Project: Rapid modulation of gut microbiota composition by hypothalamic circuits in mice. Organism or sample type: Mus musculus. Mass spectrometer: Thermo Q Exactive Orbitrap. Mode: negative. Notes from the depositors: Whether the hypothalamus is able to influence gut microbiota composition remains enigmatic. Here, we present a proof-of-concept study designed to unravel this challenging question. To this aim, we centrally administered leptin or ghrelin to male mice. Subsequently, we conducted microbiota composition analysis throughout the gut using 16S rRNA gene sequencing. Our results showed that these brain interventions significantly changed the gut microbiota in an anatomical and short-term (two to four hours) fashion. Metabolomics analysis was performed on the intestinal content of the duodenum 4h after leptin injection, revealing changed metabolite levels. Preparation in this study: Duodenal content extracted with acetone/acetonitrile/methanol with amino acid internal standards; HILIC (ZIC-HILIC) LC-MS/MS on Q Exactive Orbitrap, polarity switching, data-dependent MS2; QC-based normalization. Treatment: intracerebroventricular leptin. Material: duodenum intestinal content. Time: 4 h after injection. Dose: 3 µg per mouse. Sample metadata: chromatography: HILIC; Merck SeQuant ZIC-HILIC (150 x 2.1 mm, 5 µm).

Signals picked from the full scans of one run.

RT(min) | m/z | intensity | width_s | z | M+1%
9.18 | 389.168 | 1.4e5 | 13 | - | -
9.18 | 230.008 | 1.1e5 | 32 | - | -
9.18 | 205.036 | 1.0e5 | 103 | - | -
9.18 | 248.044 | 8.2e4 | 29 | - | -
9.18 | 187.073 | 4.2e4 | 52 | - | -
9.23 | 208.935 | 8.9e5 | 13 | - | -
9.23 | 275.054 | 4.9e5 | 23 | - | -
9.23 | 210.932 | 4.4e5 | 10 | - | -
9.23 | 530.282 | 2.3e5 | 10 | - | -
9.23 | 80.956 | 1.2e5 | 26 | - | -
9.23 | 153.870 | 1.2e5 | 29 | - | -
9.23 | 500.272 | 1.1e5 | 16 | - | -
9.23 | 320.139 | 1.1e5 | 36 | - | -
9.23 | 155.867 | 7.9e4 | 16 | - | -
9.23 | 369.215 | 7.9e4 | 19 | - | -
9.23 | 571.310 | 7.4e4 | 23 | - | -
9.28 | 123.951 | 9.1e5 | 16 | - | -
9.28 | 248.979 | 8.9e5 | 13 | - | -
9.28 | 125.948 | 8.4e5 | 16 | - | -
9.28 | 301.983 | 6.7e5 | 13 | - | -
9.28 | 74.940 | 6.3e5 | 16 | - | -
9.28 | 250.976 | 5.9e5 | 13 | - | -
9.28 | 106.924 | 5.7e5 | 16 | - | -
9.28 | 108.921 | 5.7e5 | 16 | - | -
9.28 | 303.979 | 5.5e5 | 16 | - | -
9.28 | 246.982 | 4.8e5 | 13 | - | -
9.28 | 146.084 | 4.6e5 | 16 | - | -
9.28 | 464.986 | 4.0e5 | 13 | - | -
9.28 | 460.992 | 3.9e5 | 13 | - | -
9.28 | 199.971 | 3.8e5 | 13 | - | -
9.28 | 91.967 | 3.7e5 | 16 | - | -
9.28 | 299.985 | 3.1e5 | 13 | - | -
9.28 | 356.983 | 3.0e5 | 13 | - | -
9.28 | 127.945 | 2.8e5 | 16 | - | -
9.28 | 92.929 | 1.7e5 | 23 | - | -
9.28 | 672.322 | 1.3e5 | 10 | - | -
9.28 | 248.078 | 4.4e4 | 61 | - | -
9.34 | 80.978 | 5.8e5 | 16 | - | -
9.34 | 80.973 | 4.0e5 | 26 | - | -
9.34 | 80.979 | 1.7e5 | 16 | - | -
9.34 | 84.977 | 1.3e5 | 26 | - | -
9.34 | 80.995 | 1.3e5 | 26 | - | -
9.34 | 389.247 | 9.2e4 | 35 | - | -
9.34 | 511.287 | 6.8e4 | 22 | - | -
9.34 | 136.893 | 5.4e4 | 23 | - | -
9.39 | 199.038 | 7.5e5 | 13 | - | -
9.39 | 338.149 | 4.5e5 | 23 | - | -
9.39 | 319.061 | 3.6e5 | 13 | - | -
9.39 | 80.966 | 3.3e5 | 13 | - | -
9.39 | 295.106 | 2.1e5 | 16 | - | -
9.39 | 200.955 | 1.9e5 | 42 | - | -
9.39 | 160.850 | 1.7e5 | 26 | - | -
9.39 | 340.146 | 1.7e5 | 42 | - | -
9.39 | 399.225 | 1.5e5 | 48 | - | -
9.39 | 160.837 | 1.5e5 | 16 | - | -
9.39 | 391.176 | 1.2e5 | 13 | - | -
9.39 | 197.023 | 1.1e5 | 32 | - | -
9.39 | 202.953 | 8.4e4 | 22 | - | -
9.45 | 223.086 | 6.6e5 | 16 | - | -
9.45 | 423.202 | 5.8e5 | 16 | - | -
9.45 | 302.172 | 5.8e5 | 13 | - | -
9.45 | 209.067 | 5.1e5 | 16 | - | -
9.45 | 221.903 | 4.8e5 | 29 | - | -
9.45 | 355.199 | 3.2e5 | 26 | 1 | 18
9.45 | 470.166 | 3.0e5 | 16 | - | -
9.45 | 327.094 | 2.0e5 | 16 | - | -
9.45 | 169.052 | 1.8e5 | 80 | - | -
9.45 | 162.833 | 1.6e5 | 42 | - | -
9.45 | 422.192 | 8.3e4 | 26 | - | -
9.45 | 94.012 | 6.9e4 | 23 | - | -
9.45 | 499.288 | 5.2e4 | 19 | - | -
9.50 | 132.869 | 8.7e5 | 103 | - | -
9.50 | 259.816 | 7.6e5 | 19 | - | -
9.50 | 187.862 | 6.8e5 | 35 | - | -
9.50 | 289.069 | 5.7e5 | 19 | - | -
9.50 | 415.220 | 4.5e5 | 19 | 1 | 20
9.50 | 189.859 | 4.3e5 | 35 | - | -
9.50 | 299.098 | 3.6e5 | 13 | - | -
9.50 | 136.864 | 2.6e5 | 48 | - | -
9.50 | 258.819 | 1.8e5 | 26 | - | -
9.50 | 256.822 | 1.8e5 | 26 | - | -
9.50 | 272.062 | 1.8e5 | 13 | - | -
9.50 | 361.091 | 1.5e5 | 19 | - | -
9.50 | 221.843 | 1.2e5 | 29 | - | -
9.50 | 495.223 | 1.0e5 | 19 | - | -
9.50 | 177.914 | 8.8e4 | 16 | - | -
9.50 | 146.940 | 8.1e4 | 73 | - | -
9.50 | 117.023 | 7.3e4 | 42 | - | -
9.50 | 271.990 | 5.8e4 | 29 | - | -
9.50 | 100.005 | 5.4e4 | 23 | - | -
9.55 | 68.996 | 5.1e5 | 26 | - | -
9.55 | 454.267 | 4.9e5 | 13 | - | -
9.55 | 86.000 | 4.3e5 | 80 | - | -
9.55 | 134.866 | 4.3e5 | 99 | - | -
9.55 | 228.999 | 2.6e5 | 26 | - | -
9.55 | 219.846 | 2.1e5 | 26 | - | -
9.55 | 177.041 | 2.1e5 | 86 | - | -
9.55 | 253.827 | 1.8e5 | 26 | - | -
9.55 | 541.298 | 1.7e5 | 19 | - | -
9.55 | 267.111 | 1.6e5 | 16 | - | -
9.55 | 328.188 | 1.5e5 | 19 | - | -
9.55 | 515.286 | 1.4e5 | 51 | - | -
9.55 | 230.998 | 1.4e5 | 35 | - | -
9.55 | 130.931 | 1.2e5 | 83 | - | -
9.55 | 91.013 | 8.7e4 | 84 | - | -
9.55 | 92.011 | 8.3e4 | 61 | - | -
9.55 | 161.010 | 8.2e4 | 64 | - | -
9.55 | 213.125 | 7.5e4 | 51 | - | -
9.55 | 451.196 | 7.1e4 | 22 | - | -
9.55 | 431.251 | 6.8e4 | 13 | - | -
9.55 | 237.062 | 6.7e4 | 16 | - | -
9.55 | 126.021 | 6.6e4 | 96 | - | -
9.55 | 160.063 | 6.4e4 | 52 | - | -
9.55 | 119.025 | 6.0e4 | 29 | - | -
9.61 | 82.955 | 6.8e5 | 38 | - | -
9.61 | 128.934 | 6.5e5 | 80 | - | -
9.61 | 387.225 | 6.0e5 | 19 | - | -
9.61 | 130.959 | 5.7e5 | 23 | - | -
9.61 | 444.246 | 4.8e5 | 19 | 1 | 19
9.61 | 414.236 | 4.6e5 | 13 | - | -
9.61 | 320.129 | 4.1e5 | 13 | - | -
9.61 | 460.220 | 3.1e5 | 13 | - | -
9.61 | 344.183 | 3.0e5 | 13 | - | -
9.61 | 290.118 | 2.8e5 | 23 | - | -
9.61 | 450.212 | 2.6e5 | 16 | - | -
9.61 | 135.972 | 2.4e5 | 39 | - | -
9.61 | 326.095 | 2.4e5 | 23 | - | -
9.61 | 84.952 | 2.3e5 | 35 | - | -
9.61 | 111.010 | 2.0e5 | 70 | - | -
9.61 | 227.104 | 1.9e5 | 16 | - | -
9.61 | 376.152 | 1.8e5 | 16 | - | -
9.61 | 336.157 | 1.7e5 | 19 | - | -
9.61 | 226.013 | 1.6e5 | 13 | - | -
9.61 | 480.223 | 1.6e5 | 19 | - | -
9.61 | 227.001 | 1.6e5 | 16 | - | -
9.61 | 182.998 | 1.6e5 | 35 | - | -
9.61 | 498.292 | 1.6e5 | 10 | - | -
9.61 | 361.155 | 1.6e5 | 26 | - | -
9.61 | 172.959 | 1.5e5 | 70 | - | -
9.61 | 352.128 | 1.4e5 | 13 | - | -
9.61 | 296.120 | 1.2e5 | 29 | - | -
9.61 | 72.993 | 7.7e4 | 131 | - | -
9.61 | 162.984 | 7.7e4 | 39 | - | -
9.61 | 485.273 | 7.6e4 | 22 | - | -
9.61 | 159.067 | 7.4e4 | 29 | - | -
9.61 | 467.302 | 6.2e4 | 19 | - | -
9.61 | 63.993 | 6.0e4 | 29 | - | -
9.61 | 117.057 | 5.9e4 | 45 | - | -
9.61 | 137.037 | 5.0e4 | 35 | - | -
9.61 | 73.971 | 4.8e4 | 16 | - | -
9.66 | 459.246 | 5.6e5 | 23 | - | -
9.66 | 642.348 | 5.5e5 | 13 | 1 | 37
9.66 | 472.241 | 2.0e5 | 13 | - | -
9.66 | 585.325 | 1.8e5 | 10 | - | -
9.66 | 166.995 | 1.7e5 | 86 | - | -
9.66 | 701.307 | 1.6e5 | 16 | - | -
9.66 | 559.310 | 1.6e5 | 13 | - | -
9.66 | 490.198 | 1.2e5 | 13 | - | -
9.66 | 84.010 | 7.1e4 | 70 | - | -
9.66 | 177.030 | 4.4e4 | 32 | - | -
9.71 | 357.215 | 9.4e5 | 13 | - | -
9.71 | 406.195 | 6.6e5 | 13 | - | -
9.71 | 488.272 | 5.5e5 | 16 | - | -
9.71 | 314.172 | 4.2e5 | 13 | - | -
9.71 | 518.261 | 3.8e5 | 10 | - | -
9.71 | 294.123 | 2.7e5 | 23 | - | -
9.71 | 512.268 | 2.2e5 | 26 | - | -
9.71 | 350.149 | 1.5e5 | 16 | - | -
9.71 | 397.168 | 1.4e5 | 16 | - | -
9.71 | 83.026 | 1.4e5 | 80 | - | -
9.71 | 393.191 | 1.4e5 | 16 | - | -
9.71 | 457.230 | 1.1e5 | 13 | - | -
9.71 | 229.006 | 1.1e5 | 42 | - | -
9.71 | 472.184 | 8.2e4 | 29 | - | -
9.71 | 82.947 | 6.7e4 | 38 | - | -
9.71 | 139.005 | 6.0e4 | 80 | - | -
9.71 | 121.006 | 5.9e4 | 45 | - | -
9.77 | 463.187 | 8.7e5 | 13 | 1 | 16
9.77 | 219.081 | 8.3e5 | 19 | - | -
9.77 | 359.194 | 6.1e5 | 32 | 1 | 15
9.77 | 470.262 | 5.3e5 | 16 | 1 | 15
9.77 | 395.171 | 4.6e5 | 16 | - | -
9.77 | 253.096 | 4.5e5 | 16 | - | -
9.77 | 259.816 | 4.4e5 | 10 | - | -
9.77 | 456.246 | 2.7e5 | 19 | - | -
9.77 | 595.245 | 2.0e5 | 19 | - | -
9.77 | 66.010 | 1.9e5 | 58 | - | -
9.77 | 400.220 | 1.5e5 | 26 | - | -
9.77 | 255.093 | 1.3e5 | 13 | - | -
9.77 | 277.119 | 1.3e5 | 23 | - | -
9.77 | 270.146 | 9.5e4 | 29 | - | -
9.77 | 96.010 | 7.9e4 | 73 | - | -
9.77 | 351.153 | 7.0e4 | 22 | - | -
9.77 | 178.978 | 6.1e4 | 128 | - | -
9.77 | 144.993 | 6.0e4 | 67 | - | -
9.77 | 84.991 | 5.6e4 | 38 | - | -
9.82 | 330.167 | 8.8e5 | 29 | 1 | 21
9.82 | 341.183 | 8.6e5 | 13 | 1 | 13
9.82 | 71.014 | 8.5e5 | 35 | - | -
9.82 | 313.053 | 7.0e5 | 16 | - | -
9.82 | 135.033 | 4.2e5 | 87 | - | -
9.82 | 445.230 | 4.1e5 | 13 | - | -
9.82 | 292.130 | 3.9e5 | 10 | - | -
9.82 | 375.168 | 3.6e5 | 16 | - | -
9.82 | 387.188 | 3.0e5 | 19 | - | -
9.82 | 245.013 | 2.0e5 | 13 | - | -
9.82 | 304.130 | 2.0e5 | 13 | - | -
9.82 | 529.298 | 2.0e5 | 19 | - | -
9.82 | 133.009 | 1.6e5 | 35 | - | -
9.82 | 502.251 | 1.4e5 | 16 | - | -
9.82 | 237.025 | 1.3e5 | 29 | - | -
9.82 | 326.130 | 1.3e5 | 32 | - | -
9.82 | 545.292 | 1.3e5 | 19 | - | -
9.82 | 182.981 | 1.1e5 | 19 | - | -
9.82 | 193.997 | 8.6e4 | 16 | - | -
9.82 | 413.204 | 8.0e4 | 19 | - | -
9.82 | 93.010 | 6.7e4 | 134 | - | -
9.82 | 613.321 | 6.0e4 | 19 | - | -
9.87 | 288.156 | 9.6e5 | 41 | 1 | 14
9.87 | 131.036 | 5.4e5 | 16 | - | -
9.87 | 260.104 | 4.6e5 | 10 | - | -
9.87 | 87.009 | 4.4e5 | 64 | - | -
9.87 | 149.046 | 4.1e5 | 16 | - | -
9.87 | 332.183 | 3.7e5 | 19 | - | -
9.87 | 324.133 | 3.1e5 | 51 | - | -
9.87 | 397.183 | 3.1e5 | 10 | - | -
9.87 | 377.150 | 2.5e5 | 10 | - | -
9.87 | 85.030 | 1.9e5 | 16 | - | -
9.87 | 269.088 | 1.7e5 | 13 | - | -
9.87 | 206.104 | 1.6e5 | 19 | - | -
9.87 | 125.026 | 9.5e4 | 16 | - | -
9.87 | 213.008 | 7.5e4 | 22 | - | -
9.87 | 129.938 | 6.1e4 | 64 | - | -
9.87 | 116.908 | 4.3e4 | 22 | - | -
9.93 | 401.204 | 5.7e5 | 13 | 1 | 15
9.93 | 394.162 | 4.1e5 | 13 | - | -
9.93 | 418.112 | 2.7e5 | 13 | - | -
9.93 | 370.157 | 1.8e5 | 13 | - | -
9.93 | 358.118 | 1.6e5 | 10 | - | -
9.93 | 474.257 | 1.0e5 | 45 | - | -
9.93 | 342.167 | 9.6e4 | 42 | - | -
9.93 | 115.041 | 7.8e4 | 38 | - | -
9.93 | 361.091 | 6.0e4 | 16 | - | -
9.98 | 386.205 | 8.0e5 | 13 | - | -
9.98 | 329.183 | 3.3e5 | 19 | - | -
9.98 | 412.220 | 2.8e5 | 16 | - | -
9.98 | 417.235 | 2.0e5 | 22 | - | -
9.98 | 365.159 | 1.5e5 | 13 | - | -
9.98 | 371.120 | 8.3e4 | 13 | - | -
9.98 | 138.861 | 6.1e4 | 84 | - | -
9.98 | 118.006 | 4.8e4 | 76 | - | -
9.98 | 141.987 | 4.4e4 | 32 | - | -
10.03 | 251.104 | 8.5e5 | 9 | - | -
10.03 | 140.987 | 8.0e5 | 77 | - | -
10.03 | 190.929 | 2.6e5 | 57 | - | -
10.03 | 430.231 | 1.6e5 | 22 | - | -
10.03 | 300.157 | 1.4e5 | 22 | - | -
10.03 | 422.180 | 1.3e5 | 19 | - | -
10.03 | 484.241 | 7.8e4 | 13 | - | -
10.03 | 350.137 | 4.8e4 | 22 | - | -
10.09 | 245.984 | 7.1e5 | 32 | - | -
10.09 | 389.204 | 6.3e5 | 16 | 1 | 15
10.09 | 409.186 | 4.8e5 | 13 | - | -
10.09 | 249.092 | 4.5e5 | 13 | - | -
10.09 | 68.996 | 3.8e5 | 16 | - | -
10.09 | 346.162 | 3.2e5 | 32 | 1 | 18
10.09 | 338.149 | 2.8e5 | 13 | - | -
10.09 | 425.180 | 2.0e5 | 28 | 1 | 25
10.09 | 273.020 | 1.7e5 | 48 | - | -
10.09 | 390.870 | 1.4e5 | 25 | - | -
10.09 | 182.981 | 1.2e5 | 35 | - | -
10.09 | 303.176 | 9.4e4 | 57 | - | -
10.09 | 114.021 | 7.2e4 | 54 | - | -
10.09 | 122.977 | 5.1e4 | 57 | - | -
10.14 | 378.164 | 5.2e5 | 13 | - | -
10.14 | 317.065 | 3.2e5 | 9 | - | -
10.14 | 73.030 | 3.0e5 | 41 | - | -
10.14 | 200.956 | 1.8e5 | 16 | - | -
10.14 | 190.055 | 1.8e5 | 19 | - | -
10.14 | 471.258 | 1.4e5 | 13 | - | -
10.14 | 201.803 | 1.3e5 | 32 | - | -
10.14 | 103.005 | 1.1e5 | 83 | - | -
10.14 | 102.958 | 8.5e4 | 70 | - | -
10.14 | 185.948 | 8.5e4 | 57 | - | -
10.14 | 553.298 | 7.3e4 | 38 | - | -
10.14 | 193.816 | 6.7e4 | 32 | - | -
10.14 | 452.252 | 6.1e4 | 32 | - | -
10.14 | 138.032 | 5.8e4 | 25 | - | -
10.14 | 296.982 | 5.8e4 | 32 | - | -
10.14 | 149.999 | 4.9e4 | 25 | - | -
10.14 | 209.990 | 3.7e4 | 22 | - | -
10.19 | 229.938 | 5.7e5 | 41 | - | -
10.19 | 487.252 | 5.3e5 | 13 | - | -
10.19 | 400.220 | 4.0e5 | 16 | - | -
10.19 | 114.057 | 3.6e5 | 13 | - | -
10.19 | 403.220 | 2.9e5 | 13 | - | -
10.19 | 472.241 | 2.5e5 | 16 | - | -
10.19 | 327.094 | 2.4e5 | 16 | - | -
10.19 | 133.011 | 2.4e5 | 19 | - | -
10.19 | 381.154 | 2.4e5 | 13 | - | -
10.19 | 360.178 | 2.1e5 | 22 | - | -
10.19 | 186.935 | 2.1e5 | 38 | - | -
10.19 | 439.197 | 1.9e5 | 13 | - | -
10.19 | 166.834 | 1.7e5 | 16 | - | -
10.19 | 188.943 | 1.5e5 | 32 | - | -
10.19 | 280.107 | 1.3e5 | 13 | - | -
10.19 | 431.215 | 1.2e5 | 35 | - | -
10.19 | 486.257 | 9.5e4 | 16 | - | -
10.19 | 325.042 | 7.9e4 | 48 | - | -
10.19 | 238.021 | 5.7e4 | 67 | - | -
10.19 | 305.012 | 4.7e4 | 22 | - | -
10.19 | 194.104 | 4.1e4 | 57 | - | -
10.24 | 405.145 | 8.6e5 | 13 | - | -
10.24 | 345.178 | 5.4e5 | 22 | - | -
10.24 | 244.130 | 5.3e5 | 13 | - | -
10.24 | 221.903 | 2.8e5 | 22 | - | -
10.24 | 164.987 | 2.8e5 | 13 | - | -
10.24 | 233.930 | 2.7e5 | 35 | - | -
10.24 | 249.942 | 2.5e5 | 41 | - | -
10.24 | 248.922 | 2.1e5 | 35 | - | -
10.24 | 435.189 | 1.3e5 | 19 | - | -
10.24 | 372.189 | 1.3e5 | 16 | - | -
10.24 | 457.242 | 9.4e4 | 19 | - | -
10.24 | 122.026 | 9.1e4 | 73 | - | -
10.24 | 370.075 | 8.4e4 | 16 | - | -
10.24 | 255.019 | 8.0e4 | 57 | - | -
10.24 | 175.943 | 7.7e4 | 48 | - | -
10.24 | 243.018 | 7.2e4 | 19 | - | -
10.24 | 142.945 | 6.7e4 | 38 | - | -
10.24 | 179.036 | 6.6e4 | 41 | - | -
10.24 | 435.276 | 4.2e4 | 25 | - | -
10.30 | 332.125 | 8.3e5 | 16 | 1 | 16
10.30 | 245.114 | 6.9e5 | 16 | - | -
10.30 | 337.044 | 6.1e5 | 13 | - | -
10.30 | 255.822 | 5.3e5 | 28 | - | -
10.30 | 287.052 | 5.1e5 | 13 | - | -
10.30 | 257.819 | 5.1e5 | 28 | - | -
10.30 | 256.029 | 4.4e5 | 13 | - | -
10.30 | 174.057 | 4.0e5 | 13 | - | -
10.30 | 267.952 | 2.7e5 | 38 | - | -
10.30 | 138.972 | 2.3e5 | 13 | - | -
10.30 | 302.073 | 1.5e5 | 57 | - | -
10.30 | 203.937 | 1.4e5 | 73 | - | -
10.30 | 157.932 | 9.0e4 | 38 | - | -
10.30 | 235.954 | 8.8e4 | 13 | - | -
10.30 | 229.006 | 8.4e4 | 38 | - | -
10.30 | 321.142 | 8.2e4 | 10 | - | -
10.30 | 127.005 | 4.6e4 | 35 | - | -
10.30 | 325.137 | 4.5e4 | 51 | - | -
10.30 | 451.270 | 3.9e4 | 32 | - | -
10.35 | 236.971 | 9.1e5 | 22 | 1 | 6
10.35 | 208.986 | 7.3e5 | 25 | - | -
10.35 | 414.101 | 6.3e5 | 13 | - | -
10.35 | 185.023 | 6.1e5 | 13 | - | -
10.35 | 375.189 | 5.8e5 | 13 | - | -
10.35 | 513.267 | 4.3e5 | 35 | - | -
10.35 | 99.010 | 4.3e5 | 32 | - | -
10.35 | 112.989 | 3.8e5 | 28 | - | -
10.35 | 236.005 | 2.8e5 | 19 | - | -
10.35 | 210.984 | 2.6e5 | 73 | - | -
10.35 | 351.153 | 1.7e5 | 13 | - | -
10.35 | 96.961 | 1.4e5 | 44 | - | -
10.35 | 92.976 | 9.0e4 | 154 | - | -
10.35 | 63.747 | 6.3e4 | 19 | - | -
10.40 | 124.956 | 2.5e5 | 22 | - | -
10.40 | 371.194 | 2.3e5 | 22 | - | -
10.40 | 398.205 | 1.3e5 | 13 | - | -
10.40 | 133.022 | 9.6e4 | 61 | - | -
10.40 | 272.992 | 8.3e4 | 32 | - | -
10.40 | 137.026 | 5.9e4 | 32 | - | -
10.40 | 146.967 | 3.7e4 | 25 | - | -
10.45 | 318.167 | 5.1e5 | 25 | - | -
10.45 | 120.014 | 4.7e5 | 25 | - | -
10.45 | 146.083 | 3.0e5 | 19 | - | -
10.45 | 529.262 | 2.5e5 | 16 | - | -
10.45 | 354.144 | 2.3e5 | 25 | - | -
10.45 | 302.136 | 1.9e5 | 16 | - | -
10.45 | 196.075 | 1.6e5 | 13 | - | -
10.45 | 320.129 | 1.1e5 | 25 | - | -
10.45 | 417.199 | 1.0e5 | 44 | - | -
10.45 | 185.058 | 4.9e4 | 41 | - | -
10.51 | 135.031 | 9.1e5 | 41 | - | -
10.51 | 98.950 | 4.0e5 | 22 | - | -
10.51 | 75.009 | 3.5e5 | 77 | - | -
10.51 | 190.019 | 3.2e5 | 13 | - | -
10.51 | 614.317 | 3.1e5 | 22 | 1 | 32
10.51 | 82.955 | 3.1e5 | 29 | - | -
10.51 | 428.215 | 1.9e5 | 16 | - | -
10.51 | 373.173 | 1.6e5 | 22 | - | -
10.51 | 389.147 | 1.3e5 | 16 | - | -
10.51 | 112.042 | 9.5e4 | 29 | - | -
10.51 | 125.037 | 9.0e4 | 137 | - | -
10.51 | 245.947 | 7.6e4 | 51 | - | -
10.51 | 355.199 | 6.0e4 | 13 | - | -
10.51 | 171.067 | 5.5e4 | 41 | - | -
10.51 | 202.073 | 4.1e4 | 22 | - | -
10.51 | 141.021 | 3.9e4 | 19 | - | -
10.51 | 155.047 | 3.5e4 | 19 | - | -
10.56 | 193.036 | 4.5e5 | 13 | - | -
10.56 | 71.014 | 3.8e5 | 16 | - | -
